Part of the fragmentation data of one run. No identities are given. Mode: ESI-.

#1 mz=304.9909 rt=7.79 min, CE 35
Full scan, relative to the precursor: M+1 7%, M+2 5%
Big peaks (over 50%): 133.016 | Small peaks (up to 10%): 115.076 / 206.996

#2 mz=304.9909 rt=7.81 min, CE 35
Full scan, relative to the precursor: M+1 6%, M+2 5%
Big peaks (over 50%): 133.015 | Small peaks (up to 10%): 115.084 / 207.084

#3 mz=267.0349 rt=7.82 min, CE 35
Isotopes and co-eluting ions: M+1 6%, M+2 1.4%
Big peaks (over 50%): 133.087 | Mid-size peaks (10 to 50%): 220.958 | Small peaks (up to 10%): 177.083 / 222.951

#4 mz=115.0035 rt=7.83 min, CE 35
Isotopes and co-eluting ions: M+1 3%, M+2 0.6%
Big peaks (over 50%): 70.962

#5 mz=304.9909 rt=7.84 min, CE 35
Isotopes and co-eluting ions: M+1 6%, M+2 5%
Big peaks (over 50%): 132.990 | Small peaks (up to 10%): 115.023 / 207.039

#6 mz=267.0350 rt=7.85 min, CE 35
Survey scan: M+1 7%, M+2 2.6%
Big peaks (over 50%): 133.082 | Mid-size peaks (10 to 50%): 221.110 | Small peaks (up to 10%): 177.054 / 246.952

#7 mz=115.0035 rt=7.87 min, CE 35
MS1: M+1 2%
Big peaks (over 50%): 70.962

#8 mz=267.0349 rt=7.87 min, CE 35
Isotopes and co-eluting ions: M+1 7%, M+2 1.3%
Big peaks (over 50%): 133.096 | Mid-size peaks (10 to 50%): 222.806 | Small peaks (up to 10%): 177.100 / 220.873 / 247.138

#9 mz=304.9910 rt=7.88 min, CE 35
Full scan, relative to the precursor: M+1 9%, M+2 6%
Big peaks (over 50%): 132.964 | Small peaks (up to 10%): 114.976 / 207.142

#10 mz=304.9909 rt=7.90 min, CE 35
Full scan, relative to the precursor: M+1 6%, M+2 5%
Big peaks (over 50%): 133.024 | Small peaks (up to 10%): 114.995 / 207.151 / 245.072

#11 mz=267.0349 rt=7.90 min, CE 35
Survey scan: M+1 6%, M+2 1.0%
Big peaks (over 50%): 133.087 | Mid-size peaks (10 to 50%): 221.069 | Small peaks (up to 10%): 222.790 / 247.047

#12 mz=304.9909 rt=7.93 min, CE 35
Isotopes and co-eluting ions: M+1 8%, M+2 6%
Big peaks (over 50%): 133.027 | Small peaks (up to 10%): 115.075 / 207.070

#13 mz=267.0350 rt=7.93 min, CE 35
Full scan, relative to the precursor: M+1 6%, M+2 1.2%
Big peaks (over 50%): 133.104 | Mid-size peaks (10 to 50%): 221.013 | Small peaks (up to 10%): 247.118

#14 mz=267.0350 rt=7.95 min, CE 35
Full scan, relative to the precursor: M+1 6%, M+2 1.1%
Big peaks (over 50%): 133.058 | Mid-size peaks (10 to 50%): 221.058 | Small peaks (up to 10%): 208.105 / 223.007 / 247.020

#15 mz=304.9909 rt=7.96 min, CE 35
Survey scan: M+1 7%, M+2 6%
Big peaks (over 50%): 132.983 | Small peaks (up to 10%): 115.051 / 207.142

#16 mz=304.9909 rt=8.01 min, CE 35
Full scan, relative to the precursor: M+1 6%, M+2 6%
Big peaks (over 50%): 133.002 | Mid-size peaks (10 to 50%): 207.011 | Small peaks (up to 10%): 115.075 / 208.142 / 245.020

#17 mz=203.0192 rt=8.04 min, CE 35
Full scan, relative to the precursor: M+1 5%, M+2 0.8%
Big peaks (over 50%): 97.010 / 141.015 | Mid-size peaks (10 to 50%): 69.092 / 87.014 / 115.075 / 159.097 / 184.906 | Small peaks (up to 10%): 72.977 / 79.004 / 129.091

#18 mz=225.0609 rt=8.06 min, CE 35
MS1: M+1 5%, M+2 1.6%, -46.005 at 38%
Big peaks (over 50%): 179.060

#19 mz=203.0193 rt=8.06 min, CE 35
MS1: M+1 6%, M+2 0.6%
Big peaks (over 50%): 97.033 / 141.009 | Mid-size peaks (10 to 50%): 69.045 / 87.076 / 115.081 / 158.960 / 185.106 | Small peaks (up to 10%): 73.085 / 79.112 / 129.130

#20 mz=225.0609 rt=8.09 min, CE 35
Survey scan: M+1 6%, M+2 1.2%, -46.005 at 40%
Big peaks (over 50%): 179.031

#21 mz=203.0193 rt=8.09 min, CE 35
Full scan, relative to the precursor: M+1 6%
Big peaks (over 50%): 97.013 / 141.006 | Mid-size peaks (10 to 50%): 69.091 / 87.086 / 115.049 / 159.041 / 185.006 | Small peaks (up to 10%): 73.050 / 79.052 / 129.038

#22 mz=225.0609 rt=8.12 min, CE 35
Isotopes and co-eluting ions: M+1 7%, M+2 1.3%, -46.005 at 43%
Big peaks (over 50%): 178.953

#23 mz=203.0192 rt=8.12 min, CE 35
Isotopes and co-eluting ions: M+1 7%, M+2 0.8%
Big peaks (over 50%): 97.009 / 140.968 | Mid-size peaks (10 to 50%): 69.078 / 87.055 / 115.032 / 158.917 / 185.004 | Small peaks (up to 10%): 73.032 / 79.099 / 128.957

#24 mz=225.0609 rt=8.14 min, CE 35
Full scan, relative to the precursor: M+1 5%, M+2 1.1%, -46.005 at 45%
Big peaks (over 50%): 178.998

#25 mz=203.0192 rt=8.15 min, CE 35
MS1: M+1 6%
Big peaks (over 50%): 96.998 / 141.007 | Mid-size peaks (10 to 50%): 69.012 / 73.076 / 87.034 / 115.067 / 159.068 / 184.904 | Small peaks (up to 10%): 79.011 / 129.106

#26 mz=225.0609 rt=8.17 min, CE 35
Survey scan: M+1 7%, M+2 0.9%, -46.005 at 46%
Big peaks (over 50%): 179.076

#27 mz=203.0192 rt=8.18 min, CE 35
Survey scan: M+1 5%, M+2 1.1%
Big peaks (over 50%): 97.017 / 141.040 | Mid-size peaks (10 to 50%): 69.041 / 87.078 / 115.005 / 129.004 / 185.010 | Small peaks (up to 10%): 73.086 / 79.081 / 159.001

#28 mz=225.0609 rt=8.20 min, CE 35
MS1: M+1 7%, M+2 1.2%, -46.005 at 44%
Big peaks (over 50%): 179.011

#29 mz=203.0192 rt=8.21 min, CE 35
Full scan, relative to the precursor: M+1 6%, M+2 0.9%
Big peaks (over 50%): 96.968 / 141.048 | Mid-size peaks (10 to 50%): 69.009 / 87.071 / 115.072 / 159.025 / 184.936 | Small peaks (up to 10%): 73.028 / 79.056 / 129.088

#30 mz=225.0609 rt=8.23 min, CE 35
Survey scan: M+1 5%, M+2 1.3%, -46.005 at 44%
Big peaks (over 50%): 178.951

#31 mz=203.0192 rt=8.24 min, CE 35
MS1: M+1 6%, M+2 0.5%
Big peaks (over 50%): 96.997 / 141.001 | Mid-size peaks (10 to 50%): 87.009 / 115.061 / 129.034 / 158.931 / 185.034 | Small peaks (up to 10%): 73.069 / 78.983 / 113.057

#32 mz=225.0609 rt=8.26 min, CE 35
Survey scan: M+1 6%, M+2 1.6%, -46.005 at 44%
Big peaks (over 50%): 178.983

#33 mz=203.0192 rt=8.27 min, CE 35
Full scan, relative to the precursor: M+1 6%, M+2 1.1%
Big peaks (over 50%): 97.009 / 140.966 | Mid-size peaks (10 to 50%): 69.029 / 87.012 / 115.059 / 159.056 / 185.005 | Small peaks (up to 10%): 73.083 / 112.999 / 129.111

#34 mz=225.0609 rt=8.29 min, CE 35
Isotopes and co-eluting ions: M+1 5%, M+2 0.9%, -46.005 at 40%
Big peaks (over 50%): 178.952

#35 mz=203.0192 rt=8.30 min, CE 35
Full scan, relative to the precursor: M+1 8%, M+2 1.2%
Big peaks (over 50%): 97.016 / 141.035 | Mid-size peaks (10 to 50%): 69.018 / 86.992 / 115.077 / 129.085 / 158.976 / 185.050 | Small peaks (up to 10%): 72.992 / 79.068

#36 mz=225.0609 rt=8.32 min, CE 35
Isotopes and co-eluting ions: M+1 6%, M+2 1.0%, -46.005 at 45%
Big peaks (over 50%): 179.063

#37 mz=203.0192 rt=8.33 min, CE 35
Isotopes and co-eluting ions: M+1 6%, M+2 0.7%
Big peaks (over 50%): 96.979 / 141.084 | Mid-size peaks (10 to 50%): 69.013 / 72.996 / 87.069 / 115.046 / 129.042 / 159.042 / 185.005 | Small peaks (up to 10%): 85.105

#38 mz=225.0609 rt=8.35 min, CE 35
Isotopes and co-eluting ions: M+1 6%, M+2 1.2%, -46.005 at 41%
Big peaks (over 50%): 179.069

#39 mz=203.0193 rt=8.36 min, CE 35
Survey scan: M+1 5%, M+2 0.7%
Big peaks (over 50%): 97.095 / 141.004 | Mid-size peaks (10 to 50%): 69.082 / 87.060 / 114.962 / 129.075 / 159.104 / 185.039 | Small peaks (up to 10%): 73.061 / 79.040

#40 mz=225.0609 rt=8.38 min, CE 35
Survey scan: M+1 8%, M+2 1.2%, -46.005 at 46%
Big peaks (over 50%): 179.100

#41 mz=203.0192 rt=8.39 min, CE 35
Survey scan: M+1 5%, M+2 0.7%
Big peaks (over 50%): 97.106 / 141.006 | Mid-size peaks (10 to 50%): 115.020 / 159.010 / 185.021 | Small peaks (up to 10%): 73.038 / 79.037 / 87.060 / 123.076 / 129.019

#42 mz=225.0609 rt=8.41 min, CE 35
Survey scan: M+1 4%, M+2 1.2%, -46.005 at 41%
Big peaks (over 50%): 179.002

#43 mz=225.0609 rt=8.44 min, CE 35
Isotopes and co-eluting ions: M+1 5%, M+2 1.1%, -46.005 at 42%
Big peaks (over 50%): 178.997

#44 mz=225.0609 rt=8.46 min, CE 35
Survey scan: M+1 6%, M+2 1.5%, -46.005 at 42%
Big peaks (over 50%): 178.992

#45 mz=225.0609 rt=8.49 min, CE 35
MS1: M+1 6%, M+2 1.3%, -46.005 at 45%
Big peaks (over 50%): 179.075 | Small peaks (up to 10%): 178.464

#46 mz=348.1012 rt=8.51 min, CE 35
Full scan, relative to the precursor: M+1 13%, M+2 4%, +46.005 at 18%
Big peaks (over 50%): 207.049 / 304.030

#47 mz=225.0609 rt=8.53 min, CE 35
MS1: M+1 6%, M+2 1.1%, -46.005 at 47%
Big peaks (over 50%): 179.034

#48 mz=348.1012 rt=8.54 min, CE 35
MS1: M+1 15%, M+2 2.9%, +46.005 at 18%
Big peaks (over 50%): 207.077 / 304.149

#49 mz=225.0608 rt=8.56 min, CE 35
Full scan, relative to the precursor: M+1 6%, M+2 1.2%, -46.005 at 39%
Big peaks (over 50%): 179.040

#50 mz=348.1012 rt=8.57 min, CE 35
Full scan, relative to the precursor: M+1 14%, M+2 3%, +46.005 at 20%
Big peaks (over 50%): 207.053 / 304.097

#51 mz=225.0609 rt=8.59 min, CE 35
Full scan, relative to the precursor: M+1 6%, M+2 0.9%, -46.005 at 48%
Big peaks (over 50%): 179.057

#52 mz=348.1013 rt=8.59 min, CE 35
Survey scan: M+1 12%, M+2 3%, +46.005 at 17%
Big peaks (over 50%): 207.094 / 304.019

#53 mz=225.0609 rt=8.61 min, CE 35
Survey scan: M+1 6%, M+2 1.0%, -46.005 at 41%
Big peaks (over 50%): 178.990

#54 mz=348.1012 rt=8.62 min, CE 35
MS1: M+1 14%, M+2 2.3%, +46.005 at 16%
Big peaks (over 50%): 207.067 / 304.028

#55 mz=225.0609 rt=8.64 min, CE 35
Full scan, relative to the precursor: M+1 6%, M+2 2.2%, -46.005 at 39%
Big peaks (over 50%): 179.051

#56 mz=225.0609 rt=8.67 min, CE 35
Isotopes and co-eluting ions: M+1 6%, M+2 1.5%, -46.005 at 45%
Big peaks (over 50%): 178.941

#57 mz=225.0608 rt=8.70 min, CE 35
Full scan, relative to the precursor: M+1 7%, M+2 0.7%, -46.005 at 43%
Big peaks (over 50%): 178.976

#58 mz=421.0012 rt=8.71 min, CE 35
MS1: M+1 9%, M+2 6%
Big peaks (over 50%): 191.012 | Small peaks (up to 10%): 403.021

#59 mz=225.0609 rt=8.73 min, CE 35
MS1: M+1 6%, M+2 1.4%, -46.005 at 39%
Big peaks (over 50%): 178.931

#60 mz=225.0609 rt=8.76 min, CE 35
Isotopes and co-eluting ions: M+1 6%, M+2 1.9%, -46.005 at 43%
Big peaks (over 50%): 178.928

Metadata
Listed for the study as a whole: Jatropha curcas, blank sample
Acquired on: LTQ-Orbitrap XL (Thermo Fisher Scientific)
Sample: dev stage: stage 4; organism: Jatropha curcas; tissue: fruit; isolate: KDRI2022_SE15_JC0004
Title: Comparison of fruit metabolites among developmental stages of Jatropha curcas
